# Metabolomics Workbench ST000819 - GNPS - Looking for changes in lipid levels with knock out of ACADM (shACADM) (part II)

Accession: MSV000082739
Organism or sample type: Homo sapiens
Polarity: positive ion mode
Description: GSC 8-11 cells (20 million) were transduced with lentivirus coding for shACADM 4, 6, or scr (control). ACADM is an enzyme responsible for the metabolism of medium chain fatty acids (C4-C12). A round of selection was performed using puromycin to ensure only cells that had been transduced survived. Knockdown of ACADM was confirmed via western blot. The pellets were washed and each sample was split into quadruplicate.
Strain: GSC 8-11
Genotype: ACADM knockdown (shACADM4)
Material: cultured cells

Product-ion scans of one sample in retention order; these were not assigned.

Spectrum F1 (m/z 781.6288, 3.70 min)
184.0705 : 19
381.2961 : 999
423.3210 : 34
781.6215 : 363

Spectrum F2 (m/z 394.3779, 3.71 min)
59.0639 : 999
59.0887 : 12
149.0181 : 12
150.0237 : 39
151.0285 : 31
152.0316 : 15
195.1221 : 44
352.1905 : 11
377.3315 : 122
394.3770 : 856

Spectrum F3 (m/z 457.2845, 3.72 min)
59.0639 : 105
88.1136 : 77
155.0291 : 33
173.0394 : 39
198.9862 : 62
323.2236 : 760
336.8755 : 43
345.1557 : 22
396.9763 : 23
397.2592 : 146
397.2892 : 434
401.2235 : 191
415.2740 : 12
440.2617 : 12
457.2857 : 999

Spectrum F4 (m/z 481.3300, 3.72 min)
59.0630 : 36
88.1160 : 103
89.1167 : 59
112.9992 : 58
132.1368 : 27
146.1558 : 85
169.0284 : 156
187.1484 : 21
253.2513 : 112
327.2896 : 999
389.2292 : 16
400.3523 : 63
413.2430 : 16
413.2724 : 80
421.2626 : 81
421.2828 : 157
423.3140 : 16
428.3526 : 81
446.3694 : 50
463.3147 : 93
464.3738 : 102
464.4362 : 51

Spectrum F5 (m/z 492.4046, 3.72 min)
60.0834 : 12
88.1128 : 28
100.1118 : 32
101.1096 : 49
102.1285 : 999
133.0998 : 16
149.0217 : 63
228.2105 : 36
251.0440 : 94
307.0894 : 29
307.1078 : 158
358.3107 : 13
363.1728 : 404
374.2698 : 19
391.2660 : 27
409.2146 : 27
419.2338 : 298
451.3082 : 57
451.3217 : 21
475.1814 : 15
475.3009 : 576
492.4017 : 754

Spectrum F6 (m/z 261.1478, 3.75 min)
54.9874 : 112
59.0655 : 71
89.1150 : 30
98.9765 : 999
99.9798 : 268
139.9995 : 242
140.9982 : 38
141.0062 : 232
142.0823 : 76
156.9633 : 60
159.0005 : 179
159.0310 : 237
160.0025 : 376
160.0313 : 98
160.0361 : 60
178.0388 : 85
200.0284 : 258
201.0563 : 90
201.0712 : 130
201.0883 : 45
220.0548 : 47
226.1472 : 119

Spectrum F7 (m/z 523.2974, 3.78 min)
102.1305 : 28
115.0483 : 53
117.0710 : 114
132.1384 : 751
133.1423 : 203
221.1333 : 70
311.2861 : 58
311.3093 : 25
312.2995 : 66
320.2996 : 38
325.1912 : 51
359.3039 : 40
359.3192 : 44
374.2706 : 86
401.2197 : 70
446.2581 : 45
446.2715 : 30
463.2824 : 91
505.4677 : 63
506.2867 : 142
506.4170 : 32
523.3044 : 999

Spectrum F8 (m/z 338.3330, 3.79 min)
57.0731 : 19
81.0714 : 22
83.0862 : 22
93.0744 : 24
109.1030 : 30
110.1033 : 22
111.1125 : 24
121.0976 : 27
150.1394 : 31
183.1014 : 19
223.1895 : 27
226.2054 : 19
228.2148 : 19
242.2314 : 20
256.2623 : 53
282.2737 : 23
296.2080 : 34
303.2968 : 111
320.3026 : 22
321.2601 : 34
321.3055 : 451
338.3328 : 999

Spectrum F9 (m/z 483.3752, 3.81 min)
59.0637 : 30
89.0587 : 109
133.0764 : 67
133.0883 : 245
177.1144 : 154
284.1704 : 32
340.2133 : 137
358.3105 : 219
448.3776 : 160
448.3967 : 41
466.3616 : 166
466.3936 : 42
474.8582 : 999
474.8965 : 126

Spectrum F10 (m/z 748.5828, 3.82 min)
184.0710 : 17
341.0927 : 13
358.3094 : 110
413.2638 : 999
467.3817 : 12
682.4401 : 28
682.4622 : 19
730.5342 : 51
730.6046 : 15
748.5836 : 426

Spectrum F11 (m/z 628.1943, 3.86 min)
73.0488 : 14
149.0450 : 11
207.0309 : 43
223.0630 : 243
241.0735 : 34
266.9974 : 149
281.0501 : 145
297.0815 : 60
341.0171 : 144
355.0690 : 757
371.0993 : 999
389.1126 : 24
429.0869 : 149
445.1189 : 256
593.1563 : 77
611.1606 : 62
628.1921 : 770

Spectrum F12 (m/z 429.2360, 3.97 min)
59.0645 : 31
88.1148 : 33
102.1303 : 9
103.1276 : 10
128.9537 : 5
165.0902 : 56
281.0063 : 6
295.1944 : 12
309.1808 : 15
325.0540 : 6
341.0194 : 6
347.2560 : 6
347.2639 : 16
368.8770 : 10
383.3256 : 61
383.3432 : 9
411.2965 : 28
412.3256 : 24
429.2390 : 999

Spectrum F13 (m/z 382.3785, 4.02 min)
59.0629 : 999
88.1135 : 57
281.1450 : 18
298.1630 : 13
323.2146 : 27
324.3257 : 16
340.1693 : 27
365.2256 : 46
365.2700 : 12
365.2852 : 24
382.3771 : 678

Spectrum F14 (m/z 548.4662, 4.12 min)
88.0761 : 15
88.1131 : 326
102.1332 : 9
107.0455 : 15
132.1356 : 14
157.1019 : 20
158.1226 : 9
365.3171 : 14
383.2894 : 14
383.3263 : 120
401.3479 : 11
466.3566 : 24
486.7835 : 12
489.2435 : 12
513.3273 : 66
530.4185 : 34
531.2819 : 21
531.3502 : 17
531.3782 : 22
531.4095 : 47
531.4641 : 17
548.4647 : 999

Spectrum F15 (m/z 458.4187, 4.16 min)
88.0762 : 38
88.1129 : 975
102.1269 : 34
132.1364 : 108
155.0303 : 42
173.0506 : 26
174.0369 : 18
286.1630 : 34
351.3466 : 220
397.2856 : 54
398.2088 : 27
398.2328 : 40
398.2660 : 27
398.2919 : 375
416.3546 : 55
423.3414 : 124
441.2054 : 28
441.2676 : 28
441.3210 : 141
441.3756 : 89
441.4144 : 42
458.4187 : 999

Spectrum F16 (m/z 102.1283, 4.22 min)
57.0734 : 16
58.0679 : 108
60.0480 : 999
60.0837 : 181
61.0675 : 30
72.0828 : 21
74.0986 : 79
84.0821 : 40
102.1278 : 995

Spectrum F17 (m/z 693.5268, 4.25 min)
115.1135 : 15
117.0880 : 23
132.1374 : 26
173.1498 : 72
175.1362 : 18
184.0720 : 20
185.0776 : 13
231.1864 : 24
285.2452 : 24
289.2340 : 24
347.2695 : 15
405.3094 : 13
413.2743 : 19
463.3643 : 14
573.2609 : 32
578.4858 : 48
578.5167 : 285
606.4216 : 86
606.4581 : 19
676.4864 : 17
685.0096 : 21
693.5253 : 999

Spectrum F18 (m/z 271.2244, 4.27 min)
57.0714 : 94
57.0788 : 94
59.0627 : 112
59.0691 : 256
67.0558 : 205
88.1105 : 195
93.0717 : 120
95.0888 : 81
102.0926 : 379
132.1394 : 96
170.0791 : 217
179.1460 : 111
210.9997 : 182
212.1226 : 182
217.1977 : 276
229.1136 : 126
229.1649 : 252
235.2051 : 999
253.2162 : 847
254.1040 : 598
254.1355 : 465
254.2075 : 332

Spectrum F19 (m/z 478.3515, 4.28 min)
88.0758 : 16
88.1137 : 911
137.0577 : 19
173.0954 : 34
187.1123 : 33
193.0867 : 10
205.1219 : 22
229.1223 : 10
317.3209 : 13
335.3299 : 27
383.3313 : 153
397.3428 : 49
401.3411 : 120
425.3362 : 53
443.3533 : 270
461.3621 : 999

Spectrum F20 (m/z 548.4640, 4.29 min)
88.0772 : 9
88.1131 : 365
181.0818 : 10
360.3206 : 26
390.3310 : 10
458.2906 : 119
488.2870 : 8
489.2466 : 6
518.3099 : 35
548.4639 : 999

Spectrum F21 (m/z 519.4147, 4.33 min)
59.0634 : 203
59.0845 : 16
69.0719 : 9
101.1122 : 8
129.0929 : 9
129.1036 : 44
129.1354 : 15
180.9736 : 38
360.3136 : 39
361.3297 : 116
390.3363 : 22
413.2610 : 26
459.2778 : 39
484.3605 : 6
501.3630 : 29
501.3725 : 12
519.4137 : 999

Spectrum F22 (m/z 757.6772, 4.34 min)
360.3204 : 228
390.3321 : 999
757.6744 : 174

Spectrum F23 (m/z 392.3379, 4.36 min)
57.0752 : 17
71.0870 : 29
113.1318 : 19
114.1353 : 10
121.0291 : 19
149.0229 : 999
150.0258 : 493
167.0328 : 132
168.0372 : 74
261.1473 : 18
262.1493 : 21
271.9366 : 10
279.1583 : 37
280.1617 : 85
362.3271 : 37
392.3414 : 64

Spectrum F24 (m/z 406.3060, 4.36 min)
69.0459 : 87
150.0230 : 12
257.0480 : 40
261.1453 : 10
266.9879 : 20
281.0468 : 52
371.2424 : 12
389.0886 : 49
389.2501 : 49
389.2947 : 49
406.3047 : 999

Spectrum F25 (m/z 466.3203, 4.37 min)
74.1001 : 92
129.0526 : 99
129.0689 : 66
129.0970 : 44
376.2794 : 320
376.2939 : 643
377.2876 : 113
425.2662 : 80
425.2851 : 40
436.2974 : 999
436.3190 : 672
449.3500 : 391
449.4362 : 247

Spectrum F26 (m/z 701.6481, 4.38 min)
184.0725 : 481
185.0766 : 169
360.3306 : 236
361.3251 : 896
361.3401 : 142
362.3263 : 999
362.3535 : 47
363.3271 : 490
363.3446 : 71
363.9942 : 95
364.3309 : 142
364.3554 : 332
381.2305 : 97
390.3285 : 98
390.3371 : 417
399.2320 : 198
400.2422 : 99
425.0771 : 102
426.0794 : 307
495.3947 : 166
512.3900 : 225
628.2416 : 311

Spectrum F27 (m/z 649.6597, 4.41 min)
303.3040 : 47
312.3244 : 999
321.3127 : 98
338.3410 : 933
649.6538 : 669

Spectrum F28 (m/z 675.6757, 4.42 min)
135.1167 : 48
149.1321 : 48
163.1477 : 37
184.1689 : 31
198.1844 : 36
212.2001 : 41
226.2159 : 46
240.2318 : 50
254.2468 : 50
268.2626 : 50
282.2778 : 47
303.3020 : 231
321.3122 : 363
337.2653 : 46
338.3391 : 999
339.1080 : 42
339.1320 : 130
339.4027 : 81
339.6845 : 86
339.8233 : 66
339.9785 : 44
675.6705 : 179

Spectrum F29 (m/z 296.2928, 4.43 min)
69.0718 : 47
71.0902 : 20
83.0870 : 27
91.0561 : 23
121.1046 : 26
135.1176 : 55
137.1259 : 67
149.0228 : 200
166.0094 : 69
167.0721 : 31
184.0181 : 67
198.1791 : 34
205.0886 : 51
240.0766 : 72
254.1535 : 67
261.2256 : 29
261.2476 : 53
278.1822 : 20
279.1676 : 20
279.1808 : 153
279.2704 : 145
296.2938 : 999

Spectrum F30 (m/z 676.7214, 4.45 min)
121.1018 : 17
123.1175 : 16
128.1074 : 17
135.1171 : 31
142.1227 : 17
149.1324 : 29
163.1482 : 21
170.1539 : 16
184.1697 : 18
198.1857 : 20
212.2007 : 22
226.2165 : 25
240.2322 : 24
254.2481 : 24
268.2634 : 23
282.2791 : 21
303.3041 : 127
304.3077 : 126
321.3141 : 225
322.3180 : 220
338.3399 : 982
339.3437 : 999

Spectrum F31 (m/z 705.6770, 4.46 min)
142.1298 : 19
184.0706 : 38
214.1797 : 52
221.1892 : 16
303.3114 : 38
319.2886 : 19
321.3101 : 70
321.3281 : 28
333.3032 : 22
333.3234 : 20
336.3267 : 197
338.3456 : 226
339.3445 : 111
349.2258 : 40
350.3415 : 999
352.3184 : 113
368.2684 : 16
368.3532 : 101
368.3889 : 21
370.3275 : 23
670.6555 : 21
687.6760 : 743

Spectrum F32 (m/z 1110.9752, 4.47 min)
376.2891 : 31
436.3097 : 691
773.6426 : 999
1110.9772 : 592

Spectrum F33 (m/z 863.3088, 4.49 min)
357.3144 : 336
357.8140 : 24
386.2778 : 12
387.2823 : 11
525.9813 : 776
526.4827 : 54
694.6461 : 999
695.1475 : 61
845.6240 : 12
863.3135 : 777

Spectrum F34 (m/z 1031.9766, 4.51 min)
357.3137 : 205
360.3230 : 48
525.9810 : 749
579.5331 : 226
590.7629 : 35
632.3154 : 36
677.5118 : 38
694.2372 : 38
694.3376 : 48
694.4065 : 57
694.5129 : 76
694.5345 : 81
694.6465 : 999
695.1492 : 86
863.3085 : 647
863.7920 : 42
863.8257 : 74
969.6378 : 34
972.0873 : 34
1014.8154 : 92
1014.8586 : 69
1031.9745 : 522

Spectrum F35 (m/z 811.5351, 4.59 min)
311.2582 : 449
312.2607 : 236
335.2613 : 19
336.2661 : 46
359.2580 : 22
361.2781 : 63
362.2776 : 23
385.2736 : 241
386.2760 : 281
421.2191 : 19
474.3087 : 21
577.5074 : 50
595.4639 : 82
595.4992 : 23
621.4896 : 19
622.4878 : 61
758.4986 : 51
776.4732 : 170
776.5051 : 80
793.5385 : 21
794.5012 : 344
811.5467 : 999

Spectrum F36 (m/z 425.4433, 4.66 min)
88.0787 : 88
88.1138 : 999
89.0568 : 10
239.1479 : 39
240.1504 : 41
350.3409 : 18
408.3602 : 29
425.4457 : 387

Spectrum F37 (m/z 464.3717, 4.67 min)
74.0990 : 380
85.1010 : 14
88.1109 : 14
149.0239 : 34
165.0998 : 28
177.0921 : 28
223.0570 : 33
275.1583 : 16
277.2426 : 41
306.2440 : 13
343.0144 : 32
417.3131 : 15
419.2919 : 29
419.3101 : 25
419.3286 : 25
429.3679 : 51
431.0841 : 25
446.3692 : 203
447.1131 : 39
447.3489 : 21
447.3946 : 13
464.3763 : 999

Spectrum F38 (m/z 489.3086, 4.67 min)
59.0626 : 42
99.0894 : 19
152.1027 : 31
265.0645 : 152
297.0263 : 22
317.0946 : 23
317.1092 : 51
321.1205 : 169
368.9687 : 24
377.1833 : 539
431.3464 : 13
433.2516 : 310
447.3710 : 81
454.3666 : 20
454.3976 : 54
472.2864 : 14
489.3101 : 999

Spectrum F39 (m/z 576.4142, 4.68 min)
88.1127 : 144
118.1190 : 6
132.1427 : 6
165.0900 : 87
186.1566 : 11
275.1212 : 55
275.1396 : 9
277.2201 : 22
367.3348 : 41
383.3203 : 31
385.3465 : 16
413.2921 : 16
429.3755 : 84
430.3806 : 137
431.3991 : 6
541.3975 : 19
541.4297 : 56
559.3842 : 82
576.4136 : 999

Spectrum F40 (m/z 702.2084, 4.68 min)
149.0448 : 12
184.0745 : 12
207.0312 : 17
223.0637 : 97
266.9970 : 77
281.0500 : 114
297.0829 : 61
315.0920 : 30
341.0169 : 176
355.0704 : 441
371.1002 : 457
389.1032 : 17
429.0874 : 301
445.1183 : 333
463.1416 : 11
503.1024 : 11
519.1410 : 13
651.1560 : 12
667.1656 : 80
667.1927 : 19
685.1997 : 16
702.2062 : 999

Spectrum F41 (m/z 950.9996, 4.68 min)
168.0631 : 61
204.0806 : 134
256.0819 : 45
274.0917 : 75
292.0973 : 192
366.1291 : 212
366.1480 : 332
454.1750 : 80
502.5183 : 42
520.4922 : 41
520.5117 : 284
520.5262 : 107
528.1968 : 43
538.5150 : 217
569.2133 : 179
657.2271 : 942
657.2708 : 48
844.5859 : 272
844.6150 : 245
862.6255 : 999
942.4936 : 455
942.5203 : 158

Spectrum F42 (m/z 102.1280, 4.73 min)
57.0769 : 24
58.0679 : 124
60.0485 : 850
60.0846 : 200
61.0694 : 27
72.0811 : 20
74.0993 : 75
84.0841 : 51
102.1291 : 999

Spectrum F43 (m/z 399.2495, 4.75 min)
57.0709 : 16
59.0635 : 74
88.1151 : 48
101.0997 : 14
129.0627 : 31
143.0094 : 66
173.0928 : 18
199.0728 : 190
255.1941 : 30
256.9640 : 61
256.9721 : 81
299.1624 : 261
338.9471 : 26
338.9645 : 83
338.9802 : 51
339.3386 : 68
364.3582 : 159
381.2993 : 54
381.3158 : 18
382.3318 : 36
382.3555 : 18
399.2540 : 999

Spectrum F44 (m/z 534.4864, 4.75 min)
88.1138 : 676
447.3818 : 269
534.4871 : 999

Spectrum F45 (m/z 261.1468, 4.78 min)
59.0636 : 64
98.9758 : 999
99.9834 : 235
139.9989 : 277
141.0036 : 176
141.0441 : 40
152.0992 : 83
158.9945 : 270
159.0346 : 106
159.9972 : 159
160.0372 : 243
177.0825 : 67
200.0181 : 24
200.0639 : 248
201.0244 : 119
201.0354 : 71
201.0684 : 119
220.0549 : 50
226.1515 : 50
244.1410 : 26
244.1598 : 52
244.2083 : 52

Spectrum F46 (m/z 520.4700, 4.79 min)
59.0621 : 38
73.0745 : 6
74.0988 : 286
88.1131 : 27
89.0591 : 14
100.1124 : 15
101.1133 : 15
102.1280 : 120
129.1000 : 19
130.1632 : 19
133.0813 : 13
177.1210 : 10
264.2680 : 124
414.2695 : 15
419.3062 : 57
429.3670 : 61
447.3784 : 296
503.3091 : 128
520.4700 : 999

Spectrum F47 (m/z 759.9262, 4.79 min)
138.0561 : 121
167.0339 : 82
168.0643 : 178
204.0860 : 301
256.0774 : 112
264.2678 : 377
274.0915 : 999
292.1026 : 784
366.1385 : 749
454.1553 : 289
502.4932 : 149
520.5051 : 914
538.5161 : 310
605.3759 : 159
612.3998 : 78
614.3769 : 374
657.2335 : 707
682.5416 : 83
682.5670 : 215
700.5734 : 107
750.9203 : 105
759.9252 : 837

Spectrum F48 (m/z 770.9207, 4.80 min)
184.0743 : 39
204.0833 : 26
264.2672 : 191
274.0922 : 56
314.0870 : 46
337.2670 : 32
366.1374 : 31
502.4963 : 132
520.5029 : 169
550.1696 : 31
616.3652 : 42
657.2352 : 27
659.2378 : 19
679.2068 : 39
682.5571 : 19
712.1884 : 23
712.2248 : 285
728.2270 : 45
730.2321 : 150
761.9067 : 999
762.4105 : 93
770.9146 : 645

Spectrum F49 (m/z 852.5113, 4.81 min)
573.4716 : 10
574.4908 : 25
575.4924 : 60
601.5146 : 999
794.5055 : 15
834.5964 : 21
835.4849 : 178
852.5101 : 461

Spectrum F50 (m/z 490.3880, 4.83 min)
59.0644 : 10
83.0850 : 6
83.0915 : 37
100.1129 : 472
165.0894 : 38
207.1017 : 98
297.2394 : 7
313.2739 : 8
371.2334 : 16
391.2734 : 8
430.3769 : 26
455.3475 : 72
473.2486 : 46
473.3955 : 173
490.3843 : 999

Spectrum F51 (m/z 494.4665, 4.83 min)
59.0632 : 158
88.1160 : 32
102.1214 : 12
102.1322 : 37
103.1397 : 18
104.1056 : 8
104.1359 : 8
167.0329 : 15
399.3283 : 69
448.3871 : 24
453.3875 : 16
477.3071 : 59
477.3950 : 25
494.4659 : 999

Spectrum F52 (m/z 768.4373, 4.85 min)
138.0540 : 137
167.0318 : 136
168.0637 : 110
204.0827 : 254
256.0779 : 103
264.2658 : 190
274.0926 : 823
292.1058 : 576
366.1372 : 606
454.1502 : 246
502.4867 : 111
502.5083 : 136
520.5056 : 779
521.5149 : 127
538.5181 : 241
585.4502 : 139
605.3780 : 113
614.3844 : 245
657.2330 : 484
759.9243 : 999
760.4181 : 215
768.4339 : 190

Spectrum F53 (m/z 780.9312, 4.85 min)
184.0716 : 469
222.0844 : 98
282.1060 : 55
316.1018 : 219
334.1046 : 30
334.1210 : 135
341.1182 : 30
366.1399 : 63
520.5116 : 75
537.3356 : 114
592.3655 : 120
658.8941 : 126
682.5536 : 343
699.2345 : 521
780.9296 : 999

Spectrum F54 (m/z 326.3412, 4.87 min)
59.0597 : 28
88.1145 : 92
102.0904 : 29
117.0860 : 20
175.1297 : 24
180.1689 : 20
208.1721 : 22
224.1369 : 41
227.1687 : 18
239.1458 : 19
266.1342 : 27
266.1503 : 20
273.1817 : 25
281.1505 : 20
284.1974 : 20
291.1978 : 88
291.2249 : 28
309.2015 : 29
309.2087 : 26
309.2236 : 131
309.2763 : 43
326.3388 : 999

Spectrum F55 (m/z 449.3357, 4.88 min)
59.0639 : 481
139.0768 : 6
140.0743 : 12
388.9545 : 6
407.2635 : 6
431.3828 : 27
449.3358 : 999

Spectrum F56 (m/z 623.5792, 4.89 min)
59.0644 : 80
59.0862 : 6
210.1832 : 18
286.2498 : 182
533.4833 : 17
547.5093 : 121
563.3365 : 9
606.5999 : 18
623.5826 : 999

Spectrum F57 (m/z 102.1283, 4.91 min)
57.0722 : 13
58.0690 : 97
59.8972 : 11
60.0484 : 643
60.0841 : 215
61.0681 : 26
72.0820 : 23
74.0992 : 77
84.0839 : 39
102.1288 : 999

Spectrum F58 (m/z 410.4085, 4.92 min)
59.0639 : 906
71.0881 : 40
86.0989 : 44
132.1395 : 141
149.0225 : 270
149.0416 : 43
150.0266 : 159
151.0283 : 159
165.0918 : 10
167.0315 : 76
168.0335 : 10
261.1440 : 51
323.2115 : 42
351.1890 : 59
393.2689 : 124
393.2876 : 343
393.3112 : 31
393.3406 : 109
393.3764 : 124
410.4083 : 999

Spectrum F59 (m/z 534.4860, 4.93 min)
88.0785 : 10
88.1132 : 410
102.1295 : 11
181.0891 : 11
340.9937 : 15
397.0408 : 8
439.1053 : 6
439.1237 : 49
447.3818 : 131
474.4216 : 9
517.3601 : 9
534.4840 : 999

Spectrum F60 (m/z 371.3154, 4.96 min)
59.0632 : 999
74.0981 : 53
88.1141 : 199
101.0611 : 150
102.1281 : 62
111.0435 : 81
129.0558 : 340
147.0606 : 78
209.1720 : 53
241.1816 : 153
259.1877 : 69
267.0039 : 75
310.3174 : 97
312.1974 : 130
329.1511 : 67
353.2318 : 69
354.2437 : 127
354.2602 : 69
354.2977 : 72
354.3134 : 81
354.3715 : 301
355.0600 : 69

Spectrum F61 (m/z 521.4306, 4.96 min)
59.0634 : 267
74.1023 : 16
88.1139 : 30
89.0615 : 9
89.1201 : 9
102.1211 : 6
102.1298 : 7
121.1071 : 8
185.1485 : 13
350.3528 : 14
444.3591 : 8
445.3623 : 16
447.3870 : 8
504.3055 : 42
504.3173 : 8
521.4307 : 999

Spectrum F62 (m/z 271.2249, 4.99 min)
55.0557 : 204
59.0646 : 535
67.0582 : 90
69.0767 : 122
95.0881 : 179
100.1086 : 110
125.0591 : 164
127.0852 : 124
132.1425 : 168
137.0662 : 86
149.1301 : 179
169.0955 : 95
187.0692 : 200
208.1734 : 158
210.9972 : 319
211.1090 : 372
212.1674 : 160
217.2039 : 270
235.2065 : 449
253.2176 : 895
254.1949 : 263
271.2231 : 999

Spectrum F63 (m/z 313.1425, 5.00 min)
59.0635 : 57
73.0635 : 17
84.0781 : 20
88.1136 : 18
91.0548 : 681
95.0844 : 21
121.0289 : 43
123.0752 : 27
149.0229 : 999
154.0959 : 18
169.0578 : 19
205.0837 : 338
212.0939 : 28
239.0648 : 38
239.0743 : 57
271.9342 : 73
278.2322 : 49
295.1728 : 34
295.2310 : 50
296.1921 : 88
296.2250 : 138
313.1397 : 647
